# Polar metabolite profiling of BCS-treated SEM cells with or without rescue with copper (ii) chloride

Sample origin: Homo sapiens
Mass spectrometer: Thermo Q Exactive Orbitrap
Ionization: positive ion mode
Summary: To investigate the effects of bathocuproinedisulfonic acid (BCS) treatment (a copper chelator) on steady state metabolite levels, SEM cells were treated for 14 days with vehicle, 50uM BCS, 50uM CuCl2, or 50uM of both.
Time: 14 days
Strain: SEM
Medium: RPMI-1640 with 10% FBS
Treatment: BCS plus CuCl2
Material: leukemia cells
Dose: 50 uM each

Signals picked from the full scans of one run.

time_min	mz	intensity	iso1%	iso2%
0.25	180.982	8.1e4	-	-
0.27	178.986	1.8e5	-	-
0.32	194.997	1.8e5	-	-
0.32	209.013	1.8e5	-	-
0.34	207.017	4.0e5	-	-
0.34	130.164	6.3e4	-	-
0.36	214.984	2.1e5	-	-
0.36	158.986	6.9e4	-	-
0.39	115.964	9.0e4	-	-
0.41	216.979	9.4e4	-	-
0.41	184.002	7.4e4	-	-
0.53	193.002	4.7e5	-	-
0.53	165.991	1.0e5	-	-
0.55	141.983	8.6e4	-	-
0.55	208.934	6.4e4	-	-
0.57	139.988	1.9e5	-	-
0.69	169.002	7.9e4	-	-
0.80	339.310	8.1e4	-	-
0.87	210.197	7.9e4	-	-
1.09	146.980	2.2e5	-	-
1.14	171.102	6.5e4	-	-
1.19	199.217	7.8e4	-	-
1.29	182.190	1.9e5	-	-
1.62	211.180	2.6e5	-	-
1.62	525.280	7.7e4	-	-
1.62	343.145	6.9e4	-	-
1.70	884.537	6.3e5	84	56
1.72	385.272	8.0e5	31	-
1.72	339.288	5.9e5	-	-
1.72	794.588	5.1e5	-	-
1.72	337.329	1.3e5	-	-
1.75	603.534	7.4e5	-	-
1.75	901.340	6.8e5	62	-
1.75	812.539	6.6e5	50	-
1.75	625.515	6.2e5	-	-
1.75	930.603	6.0e5	64	-
1.75	395.365	4.3e5	-	-
1.75	928.588	4.3e5	67	-
1.75	653.547	3.7e5	-	-
1.75	816.571	3.7e5	-	-
1.75	699.155	3.3e5	-	-
1.75	834.526	1.9e5	-	-
1.77	865.572	4.3e5	-	-
1.77	943.413	4.2e5	-	-
1.77	618.409	3.5e5	-	-
1.77	863.557	3.3e5	78	-
1.77	87.839	3.2e5	-	-
1.77	684.549	3.1e5	-	-
1.77	927.423	3.1e5	-	-
1.77	876.552	2.4e5	-	-
1.77	616.392	2.0e5	-	-
1.80	449.336	7.1e5	-	-
1.80	638.568	6.9e5	45	-
1.80	313.273	6.9e5	-	-
1.80	611.180	6.4e5	-	-
1.80	612.551	6.3e5	46	-
1.80	520.508	6.3e5	-	-
1.80	758.214	6.3e5	-	-
1.80	672.270	6.0e5	-	-
1.80	87.734	5.9e5	-	-
1.80	732.336	5.7e5	-	-
1.80	878.563	5.6e5	-	-
1.80	774.535	5.6e5	69	-
1.80	646.252	5.3e5	-	-
1.80	822.594	5.3e5	58	-
1.80	612.178	4.6e5	-	-
1.80	190.050	4.5e5	-	-
1.80	640.583	3.9e5	-	-
1.80	692.289	3.7e5	-	-
1.80	686.566	3.7e5	-	-
1.80	397.345	3.6e5	-	-
1.80	610.535	3.6e5	-	-
1.80	637.301	3.4e5	-	-
1.80	658.537	3.1e5	-	-
1.80	852.547	2.7e5	-	-
1.80	311.258	1.9e5	-	-
1.82	466.174	8.1e5	-	-
1.82	742.533	7.9e5	56	-
1.82	462.966	7.3e5	-	-
1.82	716.518	6.4e5	-	-
1.82	89.617	6.2e5	-	-
1.82	92.508	6.1e5	-	-
1.82	778.530	5.8e5	-	-
1.82	84.396	5.6e5	-	-
1.82	449.147	5.3e5	-	-
1.82	759.213	5.1e5	68	-
1.82	518.368	4.7e5	-	-
1.82	90.177	4.3e5	-	-
1.82	92.844	3.6e5	-	-
1.82	703.542	3.4e5	-	-
1.82	736.522	2.3e5	-	-
1.82	88.060	2.1e5	-	-
1.84	740.518	6.9e5	-	-
1.84	820.579	6.9e5	-	-
1.84	477.379	6.9e5	-	-
1.84	870.989	6.5e5	-	-
1.84	728.518	5.4e5	-	-
1.84	754.529	5.3e5	65	-
1.84	86.951	4.8e5	-	-
1.84	438.971	4.6e5	-	-
